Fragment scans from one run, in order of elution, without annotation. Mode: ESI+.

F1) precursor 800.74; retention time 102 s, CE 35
m/e|Intensity
227.14|1000

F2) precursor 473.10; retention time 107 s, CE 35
m/e|Intensity
216.85|1000

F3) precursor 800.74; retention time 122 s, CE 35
m/e|Intensity
774.76|1000

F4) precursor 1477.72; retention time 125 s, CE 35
m/e|Intensity
596.01|1000

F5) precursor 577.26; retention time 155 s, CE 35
m/e|Intensity
545.20|1000

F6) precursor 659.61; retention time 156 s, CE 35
m/e|Intensity
317.67|1000

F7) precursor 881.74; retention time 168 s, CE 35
m/e|Intensity
627.04|1000

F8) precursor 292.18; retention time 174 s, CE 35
m/e|Intensity
92.49|1000

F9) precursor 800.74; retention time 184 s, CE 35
m/e|Intensity
391.04|1000

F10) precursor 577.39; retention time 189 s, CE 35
m/e|Intensity
514.41|1000

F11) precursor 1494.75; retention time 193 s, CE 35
m/e|Intensity
1051.17|1000

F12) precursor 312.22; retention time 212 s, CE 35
m/e|Intensity
169.72|1000

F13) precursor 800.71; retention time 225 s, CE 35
m/e|Intensity
386.89|1000

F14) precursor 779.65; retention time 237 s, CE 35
m/e|Intensity
346.54|1000

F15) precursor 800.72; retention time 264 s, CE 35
m/e|Intensity
757.86|1000

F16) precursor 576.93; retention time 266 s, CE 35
m/e|Intensity
317.96|1000

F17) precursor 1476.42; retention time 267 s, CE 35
m/e|Intensity
499.71|1000

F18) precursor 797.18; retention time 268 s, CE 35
m/e|Intensity
545.89|1000

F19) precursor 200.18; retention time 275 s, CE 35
m/e|Intensity
193.85|1000

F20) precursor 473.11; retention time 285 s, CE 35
m/e|Intensity
137.45|1000

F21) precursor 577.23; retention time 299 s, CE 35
m/e|Intensity
441.23|1000

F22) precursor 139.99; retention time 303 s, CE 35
m/e|Intensity
97.88|1000
98.93|753
97.10|144
119.16|121
118.21|108
95.93|106
121.10|100
125.93|98
120.15|95
123.00|81
127.11|80
122.02|78
113.93|68
95.04|48
112.20|46
128.17|44

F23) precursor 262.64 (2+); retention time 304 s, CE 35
m/e|Intensity
220.85|1000
245.15|831
221.91|665
244.14|536
238.83|354
247.26|327
217.17|301
234.08|258
262.27|217
241.03|209
203.21|202
241.78|201
246.21|188
239.83|186
248.06|160
216.19|157
219.33|155
252.93|155
235.08|134
206.05|129
218.49|128
232.83|119
253.54|115
254.18|108
251.26|96
242.44|91
150.04|89
215.40|86

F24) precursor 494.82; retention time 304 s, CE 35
m/e|Intensity
453.69|1000
476.78|216
471.70|215
462.68|156
327.08|129
448.17|127
470.58|126
449.14|86
485.19|79
480.95|71
458.94|60
396.42|60
449.82|55
477.59|52
475.12|50
447.25|48

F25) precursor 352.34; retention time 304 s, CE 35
m/e|Intensity
330.13|1000
312.37|821
311.48|201
329.17|186
335.19|83
307.07|55

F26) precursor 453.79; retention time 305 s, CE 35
m/e|Intensity
364.06|1000
435.16|620
407.45|494
412.30|405
323.44|375
436.21|366
429.90|306
442.23|249
391.08|204
396.43|186
395.46|184
366.06|160
408.11|143
432.95|128
434.22|119
410.27|114
347.38|103
387.06|93
381.71|90
310.14|88
424.98|87
409.13|86
444.31|82
222.32|78
288.73|68
334.15|67
331.67|64
417.31|62

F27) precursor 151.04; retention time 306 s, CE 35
m/e|Intensity
109.93|1000
110.98|120
127.87|73

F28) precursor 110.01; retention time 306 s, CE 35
m/e|Intensity
89.41|1000
98.39|534
65.97|523
81.98|328
68.85|95

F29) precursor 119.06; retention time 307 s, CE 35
m/e|Intensity
102.00|1000
107.41|224
89.98|199
98.40|176
74.98|165
74.01|104
101.09|100
73.08|86
91.11|65
109.93|41
76.06|40

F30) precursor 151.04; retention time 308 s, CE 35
m/e|Intensity
110.00|1000
110.97|110
134.08|86
127.91|84
135.06|73
133.05|54

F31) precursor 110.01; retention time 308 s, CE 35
m/e|Intensity
89.47|1000
65.93|747
98.28|625
81.93|496
68.98|110

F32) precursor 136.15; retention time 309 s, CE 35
m/e|Intensity
89.04|1000
119.11|695
60.97|298
118.00|236
76.00|214

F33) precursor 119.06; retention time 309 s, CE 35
m/e|Intensity
102.03|1000
72.99|303
89.95|211
101.06|190
75.08|184
74.00|162
107.50|142
98.64|116
71.95|100
91.07|59
76.05|54

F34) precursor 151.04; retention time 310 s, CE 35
m/e|Intensity
110.01|1000
134.06|259
127.93|66
133.11|53

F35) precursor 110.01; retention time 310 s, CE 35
m/e|Intensity
89.50|1000
65.89|724
98.39|597
81.90|467
68.98|114

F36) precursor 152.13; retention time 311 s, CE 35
m/e|Intensity
135.05|1000
134.33|145
111.06|117

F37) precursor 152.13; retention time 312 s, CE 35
m/e|Intensity
135.08|1000
134.33|159
110.99|91

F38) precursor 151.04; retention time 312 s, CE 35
m/e|Intensity
109.95|1000
134.12|752
133.07|135
127.97|89

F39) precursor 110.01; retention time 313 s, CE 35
m/e|Intensity
65.93|1000
89.48|917
81.89|712
98.40|626
69.01|128

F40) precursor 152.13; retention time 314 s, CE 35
m/e|Intensity
135.25|1000
134.22|85
110.99|50

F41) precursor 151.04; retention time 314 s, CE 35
m/e|Intensity
134.07|1000
109.94|965
133.08|205
127.99|89

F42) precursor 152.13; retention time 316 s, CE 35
m/e|Intensity
135.11|1000
134.29|149
110.99|63

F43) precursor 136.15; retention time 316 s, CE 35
m/e|Intensity
89.01|1000
119.08|747
60.95|330
76.01|237
118.00|161

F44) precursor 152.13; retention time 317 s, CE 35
m/e|Intensity
135.09|1000
134.33|150
111.01|57

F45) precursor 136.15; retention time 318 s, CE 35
m/e|Intensity
119.06|1000
89.03|849
60.96|473
75.99|318
118.02|137

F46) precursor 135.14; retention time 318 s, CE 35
m/e|Intensity
118.07|1000
88.01|702
60.98|374
74.98|272
89.06|257
59.98|126
76.10|83
106.94|73
117.02|70

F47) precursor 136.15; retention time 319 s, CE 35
m/e|Intensity
119.10|1000
89.12|549
60.97|517
75.99|347
118.07|100

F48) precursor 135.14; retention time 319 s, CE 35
m/e|Intensity
118.08|1000
88.03|449
60.99|388
75.00|255
88.98|159
59.98|133
76.03|89
117.22|68
107.10|59

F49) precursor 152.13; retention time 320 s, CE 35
m/e|Intensity
135.08|1000
134.27|144
110.96|62

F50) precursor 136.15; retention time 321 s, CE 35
m/e|Intensity
119.06|1000
60.97|521
75.98|357
89.06|244
118.26|64

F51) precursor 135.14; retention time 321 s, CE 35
m/e|Intensity
118.07|1000
60.99|362
75.00|244
88.03|177
59.97|133
76.03|89
89.11|70

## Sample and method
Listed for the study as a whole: Medicago truncatula, blank sample
Instrument: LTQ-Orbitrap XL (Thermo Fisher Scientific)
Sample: cultivar: Jemalong A17; organism: Medicago truncatula; treatment: 13C-labeled
Title: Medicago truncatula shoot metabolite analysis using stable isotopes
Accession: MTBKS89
